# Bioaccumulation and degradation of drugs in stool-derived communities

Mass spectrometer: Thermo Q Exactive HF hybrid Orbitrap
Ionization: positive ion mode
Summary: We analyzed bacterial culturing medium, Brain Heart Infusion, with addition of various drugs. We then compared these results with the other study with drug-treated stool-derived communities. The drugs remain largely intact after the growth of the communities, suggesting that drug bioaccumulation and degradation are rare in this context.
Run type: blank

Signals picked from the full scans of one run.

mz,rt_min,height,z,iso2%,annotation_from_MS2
144.9822,0.34,1.9e8,1,46,
113.9639,0.34,3.0e7,1,2,
114.0916,0.34,2.0e7,-,-,
103.9559,0.34,1.6e7,-,-,
121.9663,0.34,1.3e7,-,-,
116.1072,0.34,6.4e6,-,-,
139.9634,0.34,6.2e6,-,-,
123.9645,0.34,5.3e6,-,-,
72.0813,0.34,4.6e6,-,-,
285.8936,0.34,4.6e6,-,-,
115.1232,0.34,3.5e6,-,-,
464.7229,0.34,3.4e6,-,-,
142.9620,0.34,2.9e6,1,-,
140.9618,0.34,2.4e6,-,-,
144.1383,0.34,2.1e6,-,-,
233.9149,0.34,2.1e6,-,-,
142.9591,0.34,1.9e6,1,-,
313.1439,0.34,1.9e6,-,-,
88.0761,0.34,1.8e6,-,-,
235.9130,0.34,1.7e6,-,-,
286.8916,0.34,1.7e6,-,-,
96.0811,0.34,1.6e6,-,-,
366.7982,0.34,1.6e6,-,-,
143.1543,0.34,1.5e6,-,-,
208.1907,0.34,1.1e6,-,-,
87.0044,0.34,1.1e6,-,-,
130.0976,0.34,1.0e6,-,-,
182.9851,0.34,1.2e8,1,14,
214.0897,0.34,1.1e8,1,4,
287.8889,0.34,3.4e7,1,9,
159.9692,0.34,2.5e7,1,5,
328.9155,0.34,2.4e7,-,-,
305.8995,0.34,1.5e7,1,12,
97.9691,0.34,1.4e7,-,-,
118.0864,0.34,9.2e6,-,-,
180.9898,0.34,7.1e6,1,12,
102.1280,0.34,6.9e6,-,-,
143.9592,0.34,3.5e6,-,-,
336.8029,0.34,3.4e6,-,-,
326.9202,0.34,2.8e6,-,-,
223.9883,0.34,2.3e6,-,-,
364.7975,0.34,2.1e6,-,-,
111.9686,0.34,1.8e6,-,-,
303.9042,0.34,1.8e6,-,-,
405.8243,0.34,1.6e6,-,-,
157.9739,0.34,1.6e6,-,-,
72.9376,0.34,1.5e6,-,-,
145.9544,0.34,1.4e6,-,-,
327.9182,0.34,1.2e6,-,-,
145.9792,0.34,1.1e6,-,-,
116.9722,0.34,1.1e6,-,-,
128.9509,0.34,1.1e6,-,-,
163.1329,0.35,8.8e6,1,-,
186.9810,0.35,6.9e6,-,-,
140.9958,0.35,2.8e6,-,-,
125.0711,0.35,1.7e6,-,-,
166.0976,0.35,1.4e6,-,-,
589.3972,0.36,1.9e7,1,9,C33H57N4OS2+
139.9879,0.36,5.8e6,-,-,
680.4807,0.36,2.8e6,1,-,
692.3455,0.36,2.4e6,1,58,
708.5117,0.36,2.4e6,1,-,
663.4539,0.36,1.6e6,-,-,
142.9912,0.36,1.1e6,-,-,
141.9833,0.36,1.9e6,-,-,
353.3414,0.36,1.5e6,-,-,
385.2455,0.37,5.2e7,1,9,C19H37N4S2+
311.2945,0.37,3.6e6,-,-,
286.2741,0.37,2.8e6,-,-,
384.3473,0.37,2.0e6,-,-,
328.3211,0.37,2.0e6,-,-,
356.3159,0.37,1.8e6,-,-,
339.2894,0.37,1.7e6,-,-,
314.3054,0.37,1.2e6,-,-,
227.2006,0.38,1.1e7,1,-,C14H27O2+
269.2476,0.38,6.0e6,-,-,C17H33O2+
605.3920,0.38,4.3e6,1,-,
244.2272,0.38,3.6e6,-,-,
297.2424,0.38,3.5e6,-,-,
300.2534,0.38,3.4e6,-,-,
314.2690,0.38,2.1e6,-,-,
283.2267,0.38,1.5e6,-,-,
309.2789,0.38,1.3e6,-,-,
400.3424,0.38,1.3e6,-,-,
358.2017,0.38,1.0e6,-,-,
288.1806,0.38,2.2e7,1,-,
362.2174,0.38,1.7e7,1,-,C17H32NO7+
302.1962,0.38,1.4e7,1,-,C15H28NO5+
378.2124,0.38,1.3e7,1,-,C17H32NO8+
304.1754,0.38,1.2e7,1,-,
230.1751,0.38,1.1e7,-,-,
569.4059,0.38,1.1e7,1,-,
346.2225,0.38,1.0e7,1,-,
274.2013,0.38,9.0e6,-,-,
255.1591,0.38,8.5e6,1,-,
246.1336,0.38,8.3e6,-,-,
195.1380,0.38,7.5e6,-,-,
255.1955,0.38,7.3e6,-,-,
272.1857,0.38,6.9e6,-,-,
316.2119,0.38,6.7e6,1,-,
316.1754,0.38,6.7e6,1,-,
351.2352,0.38,6.4e6,1,26,
213.1485,0.38,6.3e6,-,-,
330.2275,0.38,5.9e6,-,-,
300.1805,0.38,5.6e6,-,-,
360.2015,0.38,5.1e6,1,-,
248.1490,0.38,5.1e6,-,-,
344.2067,0.38,5.0e6,-,-,
271.1540,0.38,4.8e6,-,-,
179.1066,0.38,4.7e6,-,-,
404.2644,0.38,4.6e6,-,-,
390.2486,0.38,4.6e6,1,-,
402.2487,0.38,4.4e6,1,-,
258.2064,0.38,4.0e6,-,-,
232.1543,0.38,3.7e6,-,-,
253.1798,0.38,3.6e6,-,-,
272.2220,0.38,3.4e6,-,-,
286.2013,0.38,3.3e6,-,-,
374.2537,0.38,3.1e6,-,-,
344.2431,0.38,2.9e6,-,-,
388.2691,0.38,2.9e6,-,-,
328.2119,0.38,2.6e6,-,-,
229.1070,0.38,2.6e6,-,-,
416.2642,0.38,2.6e6,-,-,
223.1691,0.38,2.5e6,-,-,
237.1850,0.38,2.4e6,-,-,
185.1536,0.38,2.4e6,-,-,
476.2857,0.38,2.3e6,-,-,
374.2902,0.38,2.3e6,-,-,
295.2268,0.38,2.3e6,-,-,
167.1430,0.38,2.2e6,-,-,
372.2382,0.38,2.2e6,-,-,
297.2061,0.38,2.2e6,-,-,
316.2482,0.38,2.1e6,-,-,
402.2849,0.38,2.1e6,-,-,
477.3653,0.38,2.1e6,-,-,
302.2326,0.38,2.0e6,-,-,
241.1797,0.38,2.0e6,-,-,
372.2744,0.38,2.0e6,-,-,
448.2908,0.38,2.0e6,-,-,
614.4636,0.38,2.0e6,-,-,
416.2279,0.38,1.9e6,-,-,
183.1379,0.38,1.9e6,-,-,
460.2909,0.38,1.9e6,-,-,
369.2271,0.38,1.9e6,-,-,
446.2745,0.38,1.8e6,-,-,
207.1380,0.38,1.8e6,-,-,
358.2586,0.38,1.7e6,-,-,
267.2319,0.38,1.7e6,-,-,
257.1746,0.38,1.6e6,-,-,
358.1859,0.38,1.6e6,-,-,
225.1849,0.38,1.6e6,-,-,
314.1959,0.38,1.6e6,-,-,
358.2952,0.38,1.6e6,-,-,
430.2798,0.38,1.5e6,-,-,
416.3372,0.38,1.5e6,-,-,
444.2955,0.38,1.4e6,-,-,
283.1903,0.38,1.4e6,-,-,
313.2007,0.38,1.4e6,-,-,
430.3164,0.38,1.4e6,-,-,
414.3578,0.38,1.4e6,-,-,
356.2789,0.38,1.3e6,-,-,
400.2326,0.38,1.3e6,-,-,
372.2013,0.38,1.3e6,-,-,
388.3057,0.38,1.3e6,-,-,
432.2955,0.38,1.2e6,-,-,
386.2169,0.38,1.2e6,-,-,
414.2485,0.38,1.2e6,-,-,
432.2236,0.38,1.2e6,-,-,
356.2063,0.38,1.1e6,-,-,
337.2738,0.38,1.1e6,-,-,
87.0444,0.38,1.1e6,-,-,
414.3212,0.38,1.1e6,-,-,
127.1118,0.38,1.1e6,-,-,
458.2750,0.38,1.1e6,-,-,
244.1544,0.39,1.5e7,1,-,C12H22NO4+
111.0806,0.39,8.3e6,-,-,
99.0443,0.39,8.2e6,-,-,
258.1701,0.39,6.5e6,-,-,
211.1328,0.39,5.6e6,-,-,
167.1067,0.39,5.5e6,-,-,
360.2380,0.39,5.5e6,1,-,
213.1121,0.39,5.4e6,-,-,
420.2592,0.39,5.2e6,1,-,
418.2435,0.39,5.0e6,1,-,
436.2543,0.39,4.8e6,1,-,
109.1014,0.39,4.5e6,-,-,
302.1598,0.39,4.4e6,-,-,
171.1015,0.39,4.3e6,-,-,
123.1169,0.39,4.3e6,-,-,
376.1966,0.39,4.0e6,-,-,
157.0859,0.39,3.9e6,-,-,
358.2222,0.39,3.9e6,-,-,
153.0910,0.39,3.8e6,-,-,
330.2639,0.39,3.8e6,-,-,
313.2373,0.39,3.8e6,-,-,
256.1544,0.39,3.7e6,-,-,
273.1696,0.39,3.7e6,-,-,
330.1908,0.39,3.5e6,-,-,
125.0962,0.39,3.4e6,-,-,
